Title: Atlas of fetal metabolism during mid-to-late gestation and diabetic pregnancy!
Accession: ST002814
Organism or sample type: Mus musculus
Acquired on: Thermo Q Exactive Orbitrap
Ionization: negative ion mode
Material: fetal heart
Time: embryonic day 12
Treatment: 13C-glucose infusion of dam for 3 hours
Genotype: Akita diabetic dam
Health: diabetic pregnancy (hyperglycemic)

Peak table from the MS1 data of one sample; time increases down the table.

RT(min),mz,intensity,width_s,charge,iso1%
8.17,661.236,8.9e4,15,1,41
8.17,365.124,7.8e4,19,-,-
8.17,317.087,7.6e4,28,-,-
8.17,96.971,7.1e4,12,-,-
8.17,98.972,7.1e4,22,-,-
8.17,477.167,6.9e4,19,-,-
8.17,211.024,6.7e4,31,-,-
8.17,478.170,6.4e4,22,-,-
8.17,297.082,6.3e4,28,-,-
8.17,169.030,5.9e4,31,-,-
8.17,512.176,5.5e4,12,-,-
8.17,247.093,5.0e4,19,-,-
8.17,695.242,5.0e4,12,-,-
8.17,96.943,4.8e4,12,-,-
8.17,96.965,4.8e4,22,-,-
8.17,149.048,4.2e4,15,-,-
8.17,294.050,4.0e4,12,-,-
8.17,148.027,4.0e4,12,-,-
8.17,842.294,3.8e4,12,-,-
8.17,184.000,3.1e4,25,-,-
8.17,237.091,2.6e4,109,-,-
8.17,300.039,2.5e4,25,-,-
8.17,349.119,2.4e4,25,-,-
8.23,174.087,2.6e5,22,-,-
8.23,87.007,2.1e5,13,-,-
8.23,168.027,1.8e5,31,-,-
8.23,315.080,1.7e5,28,-,-
8.23,174.046,1.1e5,25,-,-
8.23,131.988,1.0e5,13,-,-
8.23,316.083,8.7e4,28,-,-
8.23,351.093,8.0e4,28,-,-
8.23,133.026,7.1e4,13,-,-
8.23,173.978,7.0e4,13,-,-
8.23,96.957,6.6e4,28,-,-
8.23,357.133,6.2e4,28,-,-
8.23,178.053,5.7e4,19,-,-
8.23,244.014,5.7e4,18,-,-
8.23,498.146,5.6e4,22,-,-
8.23,397.128,4.9e4,22,-,-
8.23,213.016,4.9e4,25,-,-
8.23,180.951,4.9e4,31,-,-
8.23,283.097,4.7e4,19,-,-
8.23,272.088,4.2e4,25,-,-
8.23,186.113,3.8e4,238,-,-
8.23,154.026,3.5e4,22,-,-
8.23,548.189,3.5e4,12,-,-
8.23,245.056,3.2e4,22,-,-
8.28,334.125,2.1e5,22,1,12
8.28,159.029,1.4e5,31,-,-
8.28,182.991,1.0e5,132,-,-
8.28,462.148,1.0e5,16,1,46
8.28,96.979,9.8e4,28,-,-
8.28,175.037,9.4e4,19,-,-
8.28,132.008,9.0e4,16,-,-
8.28,131.081,8.4e4,22,-,-
8.28,645.213,8.3e4,13,1,62
8.28,162.957,5.9e4,608,-,-
8.28,279.083,5.1e4,13,-,-
8.28,343.090,5.0e4,22,-,-
8.28,382.099,4.3e4,15,-,-
8.28,132.992,3.2e4,16,-,-
8.28,213.077,3.0e4,72,-,-
8.28,158.126,2.5e4,184,-,-
8.28,94.969,2.0e4,81,-,-
8.33,132.024,2.8e5,19,-,-
8.33,132.011,2.7e5,19,-,-
8.33,301.064,2.4e5,19,-,-
8.33,132.025,2.4e5,19,-,-
8.33,132.034,2.1e5,25,-,-
8.33,174.013,1.7e5,19,-,-
8.33,132.069,1.4e5,12,-,-
8.33,302.068,1.3e5,19,-,-
8.33,267.072,1.1e5,37,-,-
8.33,303.071,1.1e5,19,-,-
8.33,89.042,1.0e5,22,-,-
8.33,174.101,9.3e4,22,-,-
8.33,174.050,6.5e4,22,-,-
8.33,117.009,6.0e4,19,-,-
8.33,278.051,5.4e4,37,-,-
8.33,357.105,5.1e4,19,-,-
8.33,132.037,5.1e4,22,-,-
8.33,174.070,4.8e4,19,-,-
8.33,464.154,4.4e4,16,-,-
8.33,283.104,3.7e4,12,-,-
8.33,152.034,3.4e4,69,-,-
8.33,614.121,3.1e4,16,-,-
8.38,181.013,1.9e5,25,-,-
8.38,116.006,1.4e5,25,-,-
8.38,133.027,1.1e5,22,-,-
8.38,448.132,1.0e5,12,-,-
8.38,329.059,8.5e4,16,-,-
8.38,133.015,7.0e4,19,-,-
8.38,134.052,6.4e4,19,-,-
8.38,265.067,6.3e4,16,-,-
8.38,449.136,6.2e4,12,-,-
8.38,247.039,3.9e4,37,-,-
8.38,134.018,3.7e4,16,-,-
8.38,184.987,3.7e4,217,-,-
8.38,133.073,3.5e4,16,-,-
8.38,90.046,3.4e4,22,-,-
